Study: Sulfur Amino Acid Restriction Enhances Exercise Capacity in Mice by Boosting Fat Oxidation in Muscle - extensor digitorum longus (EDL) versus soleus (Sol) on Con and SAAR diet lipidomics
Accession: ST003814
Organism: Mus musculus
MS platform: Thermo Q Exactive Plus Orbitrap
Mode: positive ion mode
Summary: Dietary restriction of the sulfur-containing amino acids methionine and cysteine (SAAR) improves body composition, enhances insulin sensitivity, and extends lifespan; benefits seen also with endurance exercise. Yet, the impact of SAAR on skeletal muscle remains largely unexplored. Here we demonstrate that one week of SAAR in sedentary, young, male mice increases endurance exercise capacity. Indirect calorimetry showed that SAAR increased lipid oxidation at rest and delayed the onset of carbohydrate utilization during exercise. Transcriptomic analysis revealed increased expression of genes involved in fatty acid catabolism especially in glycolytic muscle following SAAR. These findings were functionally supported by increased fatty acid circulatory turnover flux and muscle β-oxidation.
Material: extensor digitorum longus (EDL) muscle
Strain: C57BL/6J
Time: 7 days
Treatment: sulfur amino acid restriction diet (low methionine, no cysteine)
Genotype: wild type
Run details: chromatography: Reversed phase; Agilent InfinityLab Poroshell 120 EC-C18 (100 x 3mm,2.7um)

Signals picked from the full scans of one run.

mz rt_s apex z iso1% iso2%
642.545 988 3.6e6 1 42 8
529.353 988 2.8e6 1 34 6
850.673 990 6.2e6 1 54 16
646.613 991 4.5e6 1 46 7
638.572 992 2.2e7 1 45 9
686.572 994 1.6e7 1 49 11
725.396 995 3.9e7 1 37 5
593.598 995 5.5e6 1 38 8
652.551 996 8.1e6 1 42 10
662.572 998 3.1e7 1 46 11
812.697 999 2.1e7 1 54 16
834.679 999 5.7e6 1 54 15
844.678 999 5.2e6 1 51 16
508.545 1001 3.2e6 1 35 -
967.880 1003 1.0e7 1 68 23
688.587 1005 4.7e6 1 46 9
685.209 1006 6.9e6 1 41 65
906.259 1006 6.3e6 1 87 71
678.567 1008 7.5e6 1 44 9
479.280 1009 1.2e7 1 34 5
664.587 1012 4.5e6 1 50 -
313.273 1013 4.4e6 1 22 -
622.613 1015 1.3e7 1 44 9
604.603 1015 4.8e6 1 44 9
614.572 1016 1.8e7 1 42 9
648.629 1017 2.3e7 1 48 12
630.618 1017 7.1e6 1 46 9
579.535 1017 4.9e6 1 40 6
628.551 1017 2.9e6 1 41 11
548.504 1019 2.7e6 1 35 -
704.581 1022 5.1e6 1 47 11
640.587 1023 8.8e6 1 43 9
654.567 1026 2.0e7 1 46 10
876.728 1026 6.6e6 1 61 -
980.278 1026 3.8e6 1 96 81
636.629 1033 8.6e6 1 43 9
618.618 1033 2.9e6 1 44 8
753.428 1034 3.7e7 1 39 5
872.710 1037 1.2e7 1 56 17
902.744 1037 1.1e7 1 58 -
680.582 1038 2.9e7 1 46 11
536.576 1038 2.6e6 1 36 -
846.660 1043 4.4e6 1 56 24
852.728 1043 2.9e6 1 58 17
706.597 1045 1.6e7 1 50 12
928.760 1047 1.2e7 1 65 -
878.744 1050 1.5e7 1 60 -
650.644 1051 1.5e7 1 47 10
632.633 1051 4.8e6 1 47 8
679.431 1052 7.0e7 1 47 10
766.535 1052 7.1e6 1 49 11
778.535 1054 8.6e6 1 51 11
752.520 1054 5.8e6 1 46 11
642.603 1054 4.6e6 1 45 9
724.488 1054 3.7e6 1 52 12
732.613 1054 2.7e6 1 45 11
656.582 1055 9.3e6 1 41 7
607.566 1055 3.0e6 1 42 7
904.760 1057 3.0e7 1 62 -
986.838 1058 2.7e6 1 66 -
801.726 1061 5.3e6 - - -
682.598 1062 3.1e7 1 49 11
752.676 1062 3.5e6 1 50 12
764.676 1062 2.8e6 1 52 -
930.775 1064 3.2e7 1 63 -
744.592 1068 1.5e7 1 57 15
727.565 1068 3.5e6 1 53 13
781.459 1069 3.3e7 1 40 6
708.613 1069 2.4e7 1 51 12
864.765 1069 3.1e6 1 55 -
814.670 1072 1.8e7 1 61 17
880.760 1072 9.3e6 1 58 -
734.629 1075 8.8e6 1 49 12
602.493 1075 2.6e6 1 43 -
906.776 1078 2.7e7 1 61 20
544.509 1080 4.0e6 1 42 9
932.791 1083 3.0e7 1 62 23
613.447 1083 2.9e6 1 40 10
684.613 1085 5.9e6 - - -
866.780 1089 2.8e6 1 58 15
710.628 1090 1.7e7 1 46 11
647.459 1094 4.1e8 1 46 11
699.547 1094 6.1e6 1 44 8
786.651 1094 3.5e6 1 53 17
736.644 1096 1.2e7 1 45 11
627.463 1098 9.7e6 1 44 9
935.810 1100 2.6e6 1 32 -
809.490 1101 1.9e7 1 45 8
762.660 1103 7.4e6 1 52 13
888.764 1105 3.0e6 1 60 -
338.341 1107 8.3e6 1 22 -
828.649 1110 8.3e6 1 57 17
788.676 1110 7.9e6 1 59 15
712.644 1111 2.8e6 1 39 9
572.539 1114 2.8e6 1 43 -
817.608 1115 1.2e7 1 59 17
738.660 1115 8.6e6 1 48 12
812.655 1117 4.1e8 1 60 18
795.629 1117 5.6e7 1 62 18
882.732 1117 2.9e7 1 66 23
